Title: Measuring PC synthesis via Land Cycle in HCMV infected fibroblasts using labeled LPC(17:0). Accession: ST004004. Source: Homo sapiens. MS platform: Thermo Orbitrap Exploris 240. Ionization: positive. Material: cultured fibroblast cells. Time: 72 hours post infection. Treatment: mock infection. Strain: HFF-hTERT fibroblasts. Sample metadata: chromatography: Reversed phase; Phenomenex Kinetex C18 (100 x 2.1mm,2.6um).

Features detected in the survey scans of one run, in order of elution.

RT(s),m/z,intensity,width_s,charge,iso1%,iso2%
723,878.8154,2.9e5,10,-,-,-
723,1648.4467,2.1e5,4,1,91,58
723,1646.4468,1.0e5,4,1,125,-
724,738.7115,3.3e5,4,1,41,-
724,654.6179,2.9e5,6,1,49,-
724,716.6333,2.9e5,5,-,-,-
724,928.8141,2.0e5,7,1,26,-
724,800.7269,1.9e5,5,-,-,-
724,721.5888,1.7e5,4,-,-,-
724,279.0932,8.9e4,59,-,-,-
724,371.3155,8.2e4,35,-,-,-
724,414.2640,5.7e4,18,-,-,-
724,931.8142,5.4e4,11,-,-,-
724,906.2582,5.0e4,9,-,-,-
724,889.7488,1.5e5,7,-,-,-
724,1020.8933,1.1e5,6,1,90,-
724,907.7134,1.0e5,15,-,-,-
724,973.7433,9.0e4,8,1,83,-
724,563.5031,7.9e4,26,-,-,-
724,704.5148,7.5e4,50,-,-,-
724,963.7149,6.1e4,3,-,-,-
724,563.4133,5.2e4,10,-,-,-
725,937.8916,5.0e5,16,-,-,-
725,884.7171,4.5e5,8,1,29,-
725,890.7986,2.5e5,4,-,-,-
725,742.6491,1.7e5,4,-,-,-
725,935.7264,1.6e5,8,1,60,-
725,1002.9286,8.4e4,12,-,-,-
725,299.0616,7.0e4,12,-,-,-
725,769.6731,6.1e4,44,-,-,-
725,631.4815,5.2e4,16,-,-,-
726,936.7996,1.9e5,7,1,83,-
726,829.8005,1.3e5,4,-,-,-
726,826.7422,7.4e4,3,-,-,-
726,302.3052,7.1e4,28,-,-,-
726,617.4661,6.7e4,8,-,-,-
726,1713.4977,6.5e4,3,-,-,-
726,490.3889,6.2e4,22,-,-,-
726,918.8101,6.1e4,11,-,-,-
727,829.7245,6.2e5,5,1,65,16
727,996.8940,4.9e5,11,1,70,33
727,894.8485,3.5e5,3,1,62,-
727,866.8142,2.5e5,6,-,-,-
727,888.7448,1.9e5,7,-,-,-
727,870.8248,1.8e5,8,-,-,-
727,845.6976,1.3e5,4,-,-,-
727,451.3611,8.7e4,38,-,-,-
727,488.3369,8.1e4,15,-,-,-
727,546.3595,6.4e4,20,-,-,-
727,774.5998,6.4e4,11,-,-,-
727,209.2012,6.0e4,21,-,-,-
727,426.3426,5.0e4,7,-,-,-
728,952.7177,9.4e4,7,-,-,-
728,907.8372,8.8e4,4,-,-,-
728,933.7296,7.7e4,4,-,-,-
728,441.2977,7.5e4,34,-,-,-
728,925.6985,7.2e4,5,-,-,-
728,660.5915,6.1e4,10,-,-,-
729,991.9315,6.4e4,3,-,-,-
729,663.6111,6.9e4,26,-,-,-
729,980.9351,5.3e4,4,-,-,-
729,282.2792,5.2e4,11,-,-,-
730,917.7553,2.1e5,10,1,85,-
730,918.8326,1.0e5,3,-,-,-
730,1001.9254,9.2e4,9,-,-,-
730,381.2975,7.2e4,40,-,-,-
730,678.3633,5.0e4,7,-,-,-
731,977.9254,6.0e5,11,-,-,-
731,692.6333,3.9e5,5,1,66,-
731,776.7270,3.8e5,10,1,57,20
731,931.8495,3.1e5,13,-,-,-
731,909.7293,2.8e5,10,1,69,23
731,906.8476,2.7e5,5,-,-,-
731,720.4101,7.7e4,28,-,-,-
731,762.7113,7.6e4,7,-,-,-
731,660.3526,5.6e4,10,-,-,-
731,734.6802,5.1e4,7,-,-,-
732,860.7709,3.5e5,7,1,67,-
732,697.5887,3.3e5,6,1,47,-
732,925.8939,1.8e5,7,1,70,-
732,897.8629,1.3e5,6,1,59,-
732,551.5033,9.3e4,11,-,-,-
732,914.7602,8.5e4,7,-,-,-
732,680.6333,8.5e4,7,-,-,-
732,832.7739,6.1e4,15,-,-,-
732,713.5625,4.9e4,8,-,-,-
733,871.7137,5.2e5,6,1,77,20
733,924.7308,7.5e4,4,-,-,-
733,961.7431,6.8e4,9,-,-,-
733,835.2374,6.3e4,7,-,-,-
733,676.5562,5.9e4,7,-,-,-
733,943.7712,5.9e4,7,-,-,-
733,978.9288,4.3e5,10,1,33,-
733,642.6179,3.9e5,5,1,46,-
733,1272.1584,3.3e5,3,1,99,47
733,1480.3251,1.9e5,3,1,76,42
733,916.8133,1.3e5,7,-,-,-
733,1022.9095,1.2e5,15,1,93,-
733,712.6959,1.0e5,5,-,-,-
733,896.8411,8.1e4,4,-,-,-
733,490.3160,7.8e4,18,-,-,-
733,944.7747,7.5e4,6,-,-,-
733,684.6648,7.3e4,4,-,-,-
733,470.3686,5.2e4,16,-,-,-
734,718.6490,2.9e5,5,1,70,-
734,938.8154,2.8e5,9,1,87,-
734,1268.2062,1.3e5,3,-,-,-
734,663.5470,1.3e5,3,1,67,-
734,493.2585,6.0e4,10,-,-,-
735,906.8338,3.1e5,5,-,-,-
735,802.7425,1.6e5,5,1,59,-
735,723.6042,1.4e5,6,1,61,-
735,299.0615,6.0e4,3,-,-,-
736,990.9287,2.2e5,6,-,-,-
736,1299.1770,1.1e5,4,-,-,-
736,665.4599,8.0e4,70,-,-,-
737,1721.4667,1.3e5,3,1,95,89
737,1506.3397,1.1e5,4,1,105,85
737,702.3994,7.2e4,50,-,-,-
737,746.5685,5.8e4,6,-,-,-
737,601.4859,5.6e4,25,-,-,-
738,577.5186,2.4e5,15,1,47,-
738,950.8160,1.8e5,16,1,78,-
738,966.7333,1.5e5,9,1,52,-
738,612.1806,1.5e5,38,-,-,-
738,1741.5270,1.2e5,6,-,-,-
738,429.1455,1.1e5,25,-,-,-
738,1063.8655,1.1e5,4,-,-,-
738,904.8672,8.3e4,7,-,-,-
738,431.2427,7.2e4,47,-,-,-
738,932.8265,6.9e4,11,1,84,-
738,689.5625,6.2e5,6,1,57,16
738,927.8193,6.0e5,12,1,35,-
738,738.7115,5.5e5,6,1,61,13
738,710.6802,5.2e5,4,1,54,-
738,1532.3569,4.0e5,4,1,114,106
738,949.7425,2.6e5,6,1,53,-
738,750.7113,2.0e5,4,-,-,-
738,695.6439,1.9e5,4,1,39,-
738,820.7741,1.6e5,7,-,-,-
738,741.5761,1.5e5,4,1,70,-
738,1735.5684,1.5e5,3,1,79,-
738,724.6958,1.3e5,4,-,-,-
738,758.5668,1.3e5,5,-,-,-
738,906.8101,1.1e5,8,1,81,-
738,1034.9097,9.5e4,14,1,86,-
738,1015.9417,8.8e4,6,-,-,-
738,906.8627,8.0e4,4,-,-,-
738,589.5188,7.5e4,11,-,-,-
738,484.2753,6.7e4,15,-,-,-
738,928.8431,5.0e4,3,-,-,-
739,843.8156,2.9e5,5,1,78,-
739,1064.8686,1.3e5,4,-,-,-
739,939.7139,1.2e5,7,1,75,-
739,221.1172,1.0e5,30,-,-,-
739,1341.1667,9.9e4,4,-,-,-
739,910.8688,9.9e4,3,-,-,-
739,302.3053,8.1e4,14,-,-,-
739,228.9657,6.3e4,40,-,-,-
739,435.3216,6.3e4,7,-,-,-
740,843.7398,4.3e5,5,1,81,-
740,880.8288,2.1e5,8,-,-,-
740,603.5345,1.7e5,11,-,-,-
740,859.7138,1.3e5,3,-,-,-
740,927.9091,1.2e5,4,-,-,-
740,878.7275,7.1e4,16,-,-,-
740,853.7244,6.1e4,25,-,-,-
741,931.7707,2.1e5,13,1,56,-
741,625.2360,7.6e4,78,-,-,-
742,998.9096,5.4e5,15,1,82,-
742,1010.9095,4.0e5,13,1,89,-
742,591.5344,8.7e4,23,-,-,-
742,964.8309,8.4e4,11,-,-,-
742,919.7709,2.5e5,12,1,71,-
742,1004.9442,1.5e5,13,-,-,-
742,892.8673,9.8e4,7,1,67,-
742,976.8315,7.2e4,11,1,76,-
742,604.5379,6.1e4,11,-,-,-
742,551.3565,5.6e4,6,-,-,-
742,529.4139,5.6e4,10,-,-,-
743,930.8338,2.6e5,19,-,-,-
743,975.7588,1.5e5,6,-,-,-
743,808.7744,1.4e5,7,1,52,-
743,744.6649,1.1e5,4,-,-,-
743,745.6683,8.8e4,3,-,-,-
743,713.6478,6.6e4,26,-,-,-
744,991.9412,4.0e5,9,1,69,27
744,939.9094,3.7e5,6,1,79,-
744,920.8640,3.6e5,6,-,-,-
744,911.8780,3.3e5,6,1,44,-
744,912.8017,2.1e5,7,-,-,-
744,930.8830,1.3e5,9,-,-,-
744,847.7928,1.1e5,8,-,-,-
744,642.3421,8.7e4,16,-,-,-
744,992.7484,8.7e4,7,-,-,-
744,565.5187,8.1e4,7,-,-,-
744,749.6198,6.3e4,3,-,-,-
744,926.8969,5.4e4,6,-,-,-
745,885.7292,5.5e5,7,1,77,21
745,868.8265,1.5e5,5,-,-,-
